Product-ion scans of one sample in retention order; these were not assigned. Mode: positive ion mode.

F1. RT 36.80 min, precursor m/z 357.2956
316.854 (100)
227.922 (43)
267.964 (25)
115.037 (23)
326.849 (19)
237.917 (11)
276.812 (9)
287.002 (6)
286.807 (5)
209.911 (5)
317.856 (4)
298.845 (4)
279.953 (3)
265.936 (2)
109.099 (2)
296.290 (2)
258.795 (1)
128.949 (1)
109.940 (1)
111.143 (1)
95.084 (1)
123.941 (1)

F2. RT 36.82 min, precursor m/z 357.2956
245.130 (100)
339.306 (34)
115.003 (26)
133.096 (19)
227.224 (13)
340.190 (11)
297.123 (10)
113.145 (9)
348.801 (6)
315.377 (6)
325.095 (4)
351.107 (4)
301.107 (4)
273.193 (4)
129.021 (3)
283.204 (3)
238.248 (3)
295.164 (3)
271.969 (3)
255.060 (3)
340.937 (3)
311.231 (3)
321.359 (2)
165.205 (2)
203.075 (2)
156.175 (2)
243.161 (2)
313.139 (2)

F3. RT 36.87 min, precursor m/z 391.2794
279.112 (100)
149.004 (81)
113.071 (26)
261.129 (18)
167.014 (15)
71.099 (6)
373.346 (5)
251.088 (3)

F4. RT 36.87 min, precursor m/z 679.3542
184.071 (100)
621.301 (25)
133.084 (19)
128.952 (13)
185.074 (11)
224.905 (7)
233.943 (7)
432.090 (7)
419.688 (6)
466.108 (6)
215.213 (6)
179.822 (5)

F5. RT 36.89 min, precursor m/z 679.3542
662.483 (100)
621.325 (43)
661.767 (29)
660.949 (23)
623.377 (18)
638.095 (11)
184.049 (11)
543.454 (10)
563.111 (10)
619.460 (9)
535.363 (8)
607.868 (8)
437.223 (7)
531.429 (7)
359.216 (6)
635.431 (6)
555.051 (6)
255.117 (6)
423.297 (6)
589.519 (6)
597.602 (5)
626.539 (5)
594.999 (5)
651.555 (5)
594.230 (5)
558.500 (5)
606.258 (5)
521.046 (5)

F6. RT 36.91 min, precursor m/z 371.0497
259.111 (100)
328.945 (77)
241.145 (37)
355.029 (34)
128.938 (26)
353.140 (25)
147.043 (22)
195.029 (17)
294.951 (8)
268.750 (7)
354.144 (5)
352.428 (4)
311.177 (3)
326.254 (3)
111.054 (3)
325.148 (3)
227.182 (3)
252.988 (3)
203.140 (3)
315.187 (2)
362.221 (2)
313.289 (2)
327.152 (2)
335.130 (2)
314.160 (2)
343.311 (2)
286.944 (1)
301.069 (1)

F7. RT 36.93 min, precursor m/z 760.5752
183.993 (100)
742.589 (53)
725.434 (50)
619.614 (16)
743.555 (15)
505.230 (10)
701.448 (9)
431.157 (8)
680.723 (6)
547.370 (6)
281.091 (6)
575.557 (5)
667.388 (5)
504.239 (5)
282.113 (5)
283.056 (4)
606.576 (4)
503.211 (4)
432.185 (4)
618.561 (4)
716.214 (3)
580.622 (3)
341.835 (3)
700.600 (3)
430.102 (3)
184.926 (3)
428.921 (2)
675.303 (2)

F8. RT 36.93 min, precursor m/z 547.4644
121.099 (100)
95.084 (85)
135.115 (74)
109.100 (59)
116.966 (46)
97.100 (41)
123.115 (41)
149.130 (34)
93.069 (32)
107.084 (30)
111.115 (24)
137.130 (14)
248.989 (14)
192.961 (14)
547.465 (12)
246.987 (11)
163.146 (11)
237.218 (11)
219.207 (11)
465.276 (10)
375.375 (10)
166.947 (10)
204.977 (10)
111.079 (9)
176.967 (9)
191.178 (7)
220.971 (7)
151.145 (6)

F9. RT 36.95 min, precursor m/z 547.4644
529.446 (100)
530.414 (81)
237.263 (31)
265.173 (23)
487.262 (17)
219.201 (16)
209.174 (16)
531.524 (15)
488.245 (15)
473.326 (13)
321.265 (13)
443.287 (11)
461.495 (10)
539.078 (10)
511.333 (8)
509.303 (8)
489.122 (8)
503.152 (7)
465.461 (7)
518.300 (7)
505.247 (7)
471.302 (7)
273.721 (6)
191.118 (6)
462.272 (6)
497.476 (6)
467.937 (6)
293.234 (6)

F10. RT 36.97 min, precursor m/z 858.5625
771.683 (100)
673.724 (76)
840.715 (74)
841.592 (72)
773.471 (61)
184.077 (32)
798.819 (27)
738.671 (23)
522.185 (23)
715.368 (22)
602.592 (22)
797.407 (21)
757.054 (21)
713.796 (20)
815.285 (20)
800.652 (19)
668.326 (18)
653.451 (18)
521.255 (17)
823.666 (17)
839.984 (17)
616.679 (15)
750.352 (14)
652.330 (14)
508.690 (14)
604.618 (13)
467.440 (13)
503.575 (12)

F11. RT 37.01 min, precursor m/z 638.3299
582.237 (100)
526.175 (34)
581.234 (14)
525.172 (11)
393.081 (10)
621.301 (10)
394.084 (8)
337.018 (5)
184.070 (4)
470.114 (4)
311.290 (3)
283.258 (3)
338.021 (2)
469.116 (2)
293.208 (2)
476.052 (2)
388.165 (1)
175.821 (1)
220.077 (1)
295.284 (1)
134.030 (1)
489.809 (1)
284.895 (1)
180.162 (1)

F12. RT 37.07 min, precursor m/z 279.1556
205.089 (100)
261.279 (29)
167.129 (17)
149.016 (14)
219.006 (10)
163.068 (6)
181.065 (5)
220.977 (5)
223.207 (5)
155.193 (5)
199.208 (4)
168.073 (4)
201.141 (4)
189.034 (3)
274.334 (3)
149.987 (3)
177.111 (3)
251.240 (3)
197.185 (3)
147.016 (2)
113.089 (2)
233.235 (2)
262.063 (2)
125.073 (2)
237.104 (2)
151.106 (1)
121.052 (1)
118.064 (1)

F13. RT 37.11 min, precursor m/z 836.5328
749.547 (100)
777.444 (74)
818.482 (44)
651.588 (38)
827.803 (29)
748.508 (28)
751.518 (22)
618.577 (19)
804.608 (17)
695.580 (15)
619.367 (13)
653.520 (13)
537.263 (11)
400.268 (11)
669.634 (10)
800.464 (10)
555.436 (10)
660.803 (10)
805.412 (10)
762.556 (9)
780.544 (9)
386.200 (9)
675.401 (8)
511.599 (8)
665.745 (8)
662.019 (8)
285.080 (8)
418.074 (7)

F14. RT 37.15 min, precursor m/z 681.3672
621.301 (100)
262.249 (36)
184.071 (20)
263.252 (9)
377.087 (6)
264.264 (4)
250.249 (3)
280.259 (3)
301.115 (2)
321.023 (2)
446.915 (2)
264.058 (2)
265.269 (2)
403.008 (1)
176.960 (1)
473.868 (1)
243.069 (1)
464.119 (1)

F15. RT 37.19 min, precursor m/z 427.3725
111.043 (100)
129.053 (63)
101.058 (57)
147.063 (6)
269.205 (4)
409.382 (4)
95.084 (3)
123.115 (3)
166.973 (2)
115.037 (2)
113.879 (2)
134.144 (2)
313.729 (2)
181.788 (2)
102.024 (2)

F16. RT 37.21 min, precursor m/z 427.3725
269.168 (100)
287.194 (26)
128.997 (14)
427.373 (8)
409.397 (8)
410.312 (3)
315.266 (2)
111.042 (2)
141.171 (2)
367.151 (2)
251.245 (2)

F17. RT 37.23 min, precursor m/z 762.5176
577.545 (100)
621.544 (31)
744.556 (29)
183.989 (22)
745.525 (14)
726.324 (12)
627.422 (7)
668.322 (6)
703.534 (6)
677.429 (6)
505.271 (5)
667.297 (5)
507.256 (5)
705.164 (4)
578.619 (4)
565.537 (4)
746.870 (4)
719.395 (3)
706.117 (3)
704.538 (3)
727.285 (3)
544.613 (3)
644.765 (3)
185.108 (3)
430.192 (3)
431.119 (3)
702.574 (3)
399.281 (3)

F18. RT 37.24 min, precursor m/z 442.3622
387.109 (100)
357.142 (13)
111.042 (11)
268.943 (8)
131.082 (7)
138.021 (7)
116.157 (7)
280.866 (7)
243.981 (7)
127.167 (6)
355.413 (6)

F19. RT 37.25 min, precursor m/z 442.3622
369.379 (100)
425.271 (63)
424.227 (50)
357.207 (34)
313.222 (28)
382.259 (24)
406.269 (16)
387.287 (14)
325.336 (14)
284.210 (14)
301.249 (13)
288.221 (13)
270.273 (13)
414.983 (10)
384.158 (10)
283.153 (10)
349.384 (10)
302.101 (9)
299.024 (9)
316.319 (9)
342.010 (8)
220.134 (8)
330.208 (7)
378.359 (7)
398.935 (7)
311.925 (6)
315.189 (6)
160.163 (6)

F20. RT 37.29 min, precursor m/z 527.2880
289.098 (100)
161.061 (69)
395.211 (64)
123.046 (38)
259.088 (37)
321.124 (33)
175.112 (31)
143.050 (25)
175.076 (22)
145.066 (19)
527.286 (18)
105.035 (18)
339.150 (17)
109.030 (11)
357.159 (9)
157.102 (7)
207.021 (7)
495.261 (6)
439.200 (6)
177.010 (6)
91.020 (6)
159.018 (6)
353.129 (6)
307.108 (6)
227.143 (5)
323.173 (5)
133.030 (5)
215.080 (5)

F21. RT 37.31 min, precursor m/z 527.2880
289.040 (100)
321.091 (100)
395.189 (31)
495.236 (26)
439.289 (11)
413.279 (11)
509.292 (10)
357.144 (9)
259.021 (6)
510.424 (4)
519.174 (3)
143.030 (3)
465.284 (2)
175.095 (2)
257.173 (2)
377.214 (2)
467.294 (1)
321.906 (1)
518.290 (1)
495.902 (1)
469.251 (1)
342.278 (1)

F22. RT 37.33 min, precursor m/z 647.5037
183.982 (100)
589.230 (64)
629.521 (20)
484.129 (4)
611.441 (4)
562.596 (3)
561.749 (2)
587.271 (2)
630.511 (2)
184.857 (1)
639.423 (1)
563.665 (1)
311.035 (1)
431.171 (1)
617.336 (1)
429.148 (1)
511.592 (1)
574.934 (1)
394.244 (1)
558.642 (1)
174.117 (1)

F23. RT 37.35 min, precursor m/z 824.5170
765.559 (100)
806.605 (53)
184.047 (30)
639.593 (27)
781.520 (19)
739.694 (16)
584.434 (14)
766.531 (12)
764.628 (11)
606.449 (11)
737.558 (10)
627.206 (9)
807.462 (9)
797.237 (9)
726.557 (9)
762.259 (8)
805.786 (7)
634.452 (7)
788.595 (6)
677.523 (6)
674.455 (6)
558.020 (6)
538.388 (6)
496.360 (6)
683.219 (6)
471.087 (6)
768.584 (5)
646.470 (5)

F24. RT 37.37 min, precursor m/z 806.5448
621.557 (100)
747.519 (31)
184.007 (30)
603.619 (17)
788.500 (16)
719.417 (6)
789.484 (6)
524.444 (5)
763.604 (4)
797.344 (4)
478.161 (4)
487.364 (4)
683.567 (3)
523.473 (3)
339.208 (3)
542.370 (3)
588.492 (3)
622.443 (3)
724.217 (3)
665.640 (2)
495.219 (2)
716.403 (2)
776.397 (2)
285.288 (2)
798.007 (2)
720.135 (2)
357.103 (2)
612.613 (2)

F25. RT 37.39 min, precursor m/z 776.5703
183.957 (100)
758.597 (50)
717.571 (14)
759.480 (14)
733.466 (12)
635.668 (8)
478.563 (8)
680.148 (8)
591.590 (8)
656.425 (7)
655.432 (5)
504.539 (5)
166.008 (4)
634.742 (4)
718.640 (3)
688.958 (3)
447.302 (3)
713.506 (2)
477.386 (2)
667.378 (2)
482.429 (2)
648.423 (2)
547.338 (2)
587.686 (2)
185.075 (2)
532.424 (2)
209.063 (2)
720.176 (2)

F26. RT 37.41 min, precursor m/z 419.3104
149.021 (100)
117.069 (6)
167.032 (5)
135.079 (5)
109.099 (4)
407.733 (3)
93.905 (3)

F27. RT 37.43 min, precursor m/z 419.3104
293.114 (100)
275.071 (85)
127.147 (67)
401.284 (22)
85.099 (13)
149.039 (9)
279.199 (7)
167.063 (6)
402.175 (5)
359.133 (4)
265.242 (4)
361.099 (3)
261.080 (3)
141.176 (3)
273.846 (3)
335.106 (2)
307.198 (2)
113.149 (2)
409.932 (2)
297.147 (2)
373.241 (2)
384.217 (2)
410.813 (2)
247.045 (2)
334.121 (2)
269.016 (2)
378.096 (2)
390.265 (2)

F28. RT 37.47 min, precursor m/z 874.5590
689.700 (100)
789.510 (68)
856.511 (33)
787.560 (28)
815.540 (15)
857.410 (11)
830.438 (10)
733.549 (10)
754.723 (8)
812.419 (8)
565.459 (6)
776.561 (6)
820.767 (6)
690.741 (6)
858.391 (5)
712.377 (5)
503.157 (5)
537.374 (4)
287.041 (4)
633.391 (4)
464.354 (4)
738.634 (4)
636.521 (4)
430.286 (4)
608.283 (4)
656.275 (3)
774.211 (3)
838.741 (3)

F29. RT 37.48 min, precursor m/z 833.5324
184.070 (100)
746.467 (36)
219.171 (26)
642.725 (7)
293.268 (6)
132.823 (6)
445.720 (6)
516.782 (6)
529.841 (6)
155.048 (6)
260.231 (5)
333.270 (5)
99.119 (4)

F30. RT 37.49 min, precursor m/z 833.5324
746.566 (100)
815.452 (79)
774.642 (54)
704.448 (30)
552.502 (30)
592.250 (28)
417.113 (26)
356.063 (26)
504.242 (25)
355.109 (24)
816.439 (21)
598.350 (20)
477.385 (20)
650.546 (18)
647.708 (17)
503.119 (17)
453.115 (17)
648.676 (16)
783.643 (15)
577.418 (14)
340.994 (14)
669.515 (13)
203.129 (12)
219.018 (12)
775.314 (12)
331.345 (11)
733.452 (10)
478.411 (10)

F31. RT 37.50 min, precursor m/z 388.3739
296.327 (100)
91.053 (85)
119.084 (14)
133.084 (13)
297.335 (7)
177.171 (6)
112.139 (6)
314.813 (6)
224.171 (6)
273.775 (5)
180.962 (5)
135.079 (5)
310.138 (5)
203.046 (5)
355.126 (5)
234.989 (4)

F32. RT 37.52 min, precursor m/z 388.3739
371.228 (100)
370.328 (10)
353.118 (6)
360.246 (4)
330.006 (4)
329.185 (3)
257.241 (3)
303.872 (2)
303.137 (2)
287.174 (2)
328.083 (2)
205.254 (2)
138.980 (2)
178.106 (2)
202.155 (2)
325.293 (2)
298.248 (2)
346.034 (2)
372.045 (2)
331.177 (2)
327.097 (2)
307.259 (1)
159.202 (1)
347.179 (1)
241.237 (1)
357.321 (1)
291.938 (1)
202.920 (1)

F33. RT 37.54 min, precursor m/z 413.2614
301.107 (100)
269.149 (93)
395.320 (72)
255.183 (61)
396.332 (27)
129.151 (24)
377.381 (19)
287.296 (16)
353.378 (13)
273.098 (12)
313.201 (11)
394.325 (11)
390.722 (11)
267.144 (9)
328.027 (9)
251.247 (9)
241.139 (8)
311.268 (8)
370.955 (7)
365.160 (7)
378.204 (7)
171.019 (7)
404.797 (6)
347.273 (6)
235.196 (6)
239.262 (6)
281.099 (6)
355.113 (5)

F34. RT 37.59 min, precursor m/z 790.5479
790.553 (100)
605.587 (67)
773.796 (30)
731.446 (25)
772.672 (20)
628.570 (13)
703.553 (12)
184.056 (10)
462.257 (10)
461.285 (9)
705.388 (7)
670.377 (6)
465.301 (6)
758.530 (6)
438.321 (6)
781.527 (5)
436.157 (5)
734.359 (4)
591.500 (4)
560.537 (4)
732.501 (4)
479.111 (4)
265.223 (3)
421.346 (3)
415.369 (3)
283.006 (3)
548.347 (3)
549.597 (3)

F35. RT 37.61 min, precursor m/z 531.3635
488.383 (100)
513.406 (91)
487.465 (65)
471.462 (44)
514.245 (26)
473.449 (24)
496.438 (24)
485.250 (22)
455.460 (21)
211.103 (17)
375.140 (16)
229.057 (15)
323.196 (15)
279.153 (15)
369.129 (15)
329.353 (14)
434.290 (14)
357.203 (13)
476.371 (13)
500.974 (13)
446.176 (13)
439.535 (11)
365.714 (11)
490.488 (11)
472.367 (11)
121.107 (10)
334.123 (10)
446.997 (10)

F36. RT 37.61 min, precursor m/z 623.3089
623.308 (100)
434.151 (13)
435.154 (12)
433.148 (5)
147.115 (2)
378.090 (2)
244.994 (2)
148.118 (1)
379.091 (1)
377.086 (1)
296.109 (1)
189.161 (1)
567.245 (1)
295.106 (1)
511.182 (1)
190.164 (1)
240.047 (1)
322.028 (1)
297.111 (1)
239.043 (1)
321.025 (1)

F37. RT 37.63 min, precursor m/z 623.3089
567.294 (100)
511.229 (31)
566.279 (26)
434.173 (17)
435.202 (16)
510.229 (15)
336.168 (9)
272.201 (8)
433.193 (8)
337.262 (7)
335.215 (5)
271.165 (5)
273.196 (4)
242.192 (4)
280.099 (3)
455.127 (3)
241.192 (3)
243.188 (3)
509.314 (3)
279.200 (3)
454.190 (3)
281.156 (2)
378.167 (2)
216.139 (2)
215.155 (2)
379.110 (2)
352.286 (2)
565.247 (1)

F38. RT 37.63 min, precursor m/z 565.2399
223.049 (100)
279.111 (56)
271.202 (47)
453.117 (41)
215.140 (37)
509.178 (32)
377.087 (18)
159.078 (18)
565.240 (16)
397.055 (15)
241.059 (15)
335.173 (11)
297.121 (11)
175.013 (9)
193.039 (8)
243.171 (8)
213.161 (8)
321.025 (6)
147.115 (6)
205.039 (5)
197.130 (4)
121.100 (3)
231.075 (3)
239.043 (3)
143.084 (3)
187.109 (3)
241.191 (3)
147.019 (2)

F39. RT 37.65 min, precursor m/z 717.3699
219.171 (100)
184.070 (49)
217.155 (28)
163.109 (12)
115.074 (8)
482.182 (8)
177.089 (7)
171.135 (6)
161.094 (5)
179.104 (5)
220.094 (4)
185.075 (3)
97.075 (3)
133.084 (3)
101.058 (3)
194.999 (2)
170.097 (2)
413.113 (2)
317.046 (2)
311.114 (2)
246.764 (1)
224.239 (1)
183.030 (1)
101.054 (1)

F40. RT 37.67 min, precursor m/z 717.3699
699.195 (100)
700.495 (88)
481.304 (74)
217.199 (38)
219.189 (34)
482.291 (28)
657.251 (28)
707.878 (26)
522.387 (26)
333.185 (26)
504.555 (22)
703.299 (21)
659.266 (21)
503.420 (20)
658.650 (18)
538.396 (18)
644.555 (17)
681.466 (16)
184.016 (15)
690.789 (15)
573.569 (14)
613.471 (13)
457.276 (13)
621.515 (13)
571.538 (13)
632.651 (13)
306.209 (12)
194.943 (12)

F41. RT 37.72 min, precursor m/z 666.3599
621.301 (100)
509.177 (47)
453.116 (13)
279.110 (12)
433.148 (11)
565.239 (10)
335.172 (10)
271.202 (9)
223.048 (7)
215.140 (4)
159.078 (2)
213.161 (2)
377.086 (1)
243.171 (1)
397.055 (1)
147.115 (1)
184.071 (1)
193.038 (1)

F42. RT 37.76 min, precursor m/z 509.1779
223.049 (100)
453.117 (50)
509.178 (37)
279.111 (26)
397.055 (18)
241.059 (16)
297.121 (12)
175.013 (4)
143.084 (3)
159.078 (2)
205.039 (2)
267.111 (2)
141.068 (2)
215.140 (1)
239.043 (1)
231.075 (1)
211.049 (1)

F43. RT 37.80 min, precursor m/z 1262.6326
951.852 (100)
952.474 (70)
1057.418 (46)
1213.355 (25)
803.405 (14)
977.508 (13)
1158.651 (11)
1218.884 (10)
974.372 (9)
1244.680 (9)
919.478 (7)
710.856 (6)
595.494 (5)
915.258 (5)
1202.236 (3)

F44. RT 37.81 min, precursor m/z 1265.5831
644.340 (100)
645.344 (66)
643.340 (62)
646.430 (1)

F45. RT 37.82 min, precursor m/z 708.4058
567.511 (100)
263.294 (95)
200.123 (67)
565.313 (61)
643.166 (52)
237.123 (46)
621.307 (41)
690.788 (40)
499.528 (40)
573.475 (38)
536.410 (38)
554.505 (32)
447.299 (28)
155.108 (26)
261.314 (23)
522.677 (22)
585.316 (20)
325.120 (20)
184.107 (20)
295.196 (19)
545.652 (19)
555.755 (17)
174.022 (16)
693.012 (14)
498.810 (13)
272.975 (7)

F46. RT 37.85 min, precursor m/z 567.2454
511.197 (100)
510.189 (20)
337.178 (10)
336.274 (8)
272.180 (6)
455.132 (6)
273.164 (5)
335.167 (5)
378.097 (4)
377.116 (3)
271.172 (3)
280.287 (3)
242.179 (2)
241.122 (2)
379.115 (2)
454.202 (2)
215.138 (2)
503.332 (2)
281.194 (2)
279.139 (2)
216.129 (2)
243.208 (2)
509.412 (1)
397.894 (1)
160.984 (1)

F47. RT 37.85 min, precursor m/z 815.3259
797.731 (100)
771.495 (73)
183.953 (68)
505.132 (59)
651.184 (56)
454.735 (19)
224.136 (18)
517.279 (17)
561.282 (16)
211.124 (16)
691.532 (14)
314.271 (11)

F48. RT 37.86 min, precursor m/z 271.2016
215.073 (100)
159.059 (46)
131.159 (6)
121.164 (6)
256.294 (6)
241.230 (5)
187.206 (5)
197.177 (4)

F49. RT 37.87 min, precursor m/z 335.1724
279.142 (100)
243.149 (54)
271.176 (34)
222.956 (23)
215.103 (12)
281.087 (10)
277.161 (9)
283.154 (5)
305.276 (4)
213.156 (3)
205.038 (3)
193.033 (3)
224.949 (2)
231.162 (2)
324.006 (2)
249.087 (1)
159.025 (1)
141.104 (1)
253.267 (1)
269.261 (1)

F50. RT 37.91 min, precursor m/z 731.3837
184.070 (100)
111.090 (30)
643.285 (18)
453.093 (9)
126.936 (7)
444.228 (6)
111.117 (6)
466.131 (6)
263.039 (6)
233.295 (6)
267.296 (6)
605.387 (5)
156.112 (5)
379.081 (5)

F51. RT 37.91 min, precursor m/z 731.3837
647.458 (100)
643.520 (39)
577.931 (33)
546.525 (33)
675.216 (32)
400.183 (23)
676.159 (22)
213.179 (18)
571.024 (17)
173.792 (16)
193.155 (14)
639.711 (12)
460.803 (11)

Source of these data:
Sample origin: Homo sapiens
Acquired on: LTQ Orbitrap Velos
Study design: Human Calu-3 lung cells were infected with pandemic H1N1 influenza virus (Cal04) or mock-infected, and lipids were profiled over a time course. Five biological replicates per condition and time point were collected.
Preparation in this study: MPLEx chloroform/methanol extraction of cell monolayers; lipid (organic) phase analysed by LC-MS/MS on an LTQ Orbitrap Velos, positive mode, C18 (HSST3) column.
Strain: Calu-3
Method: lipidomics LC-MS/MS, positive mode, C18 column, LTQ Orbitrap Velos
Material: cultured lung cells, lipid extract
Treatment: mock infection
Time: 24 h
Extract: MPLEx chloroform/methanol, organic phase (lipids)
Data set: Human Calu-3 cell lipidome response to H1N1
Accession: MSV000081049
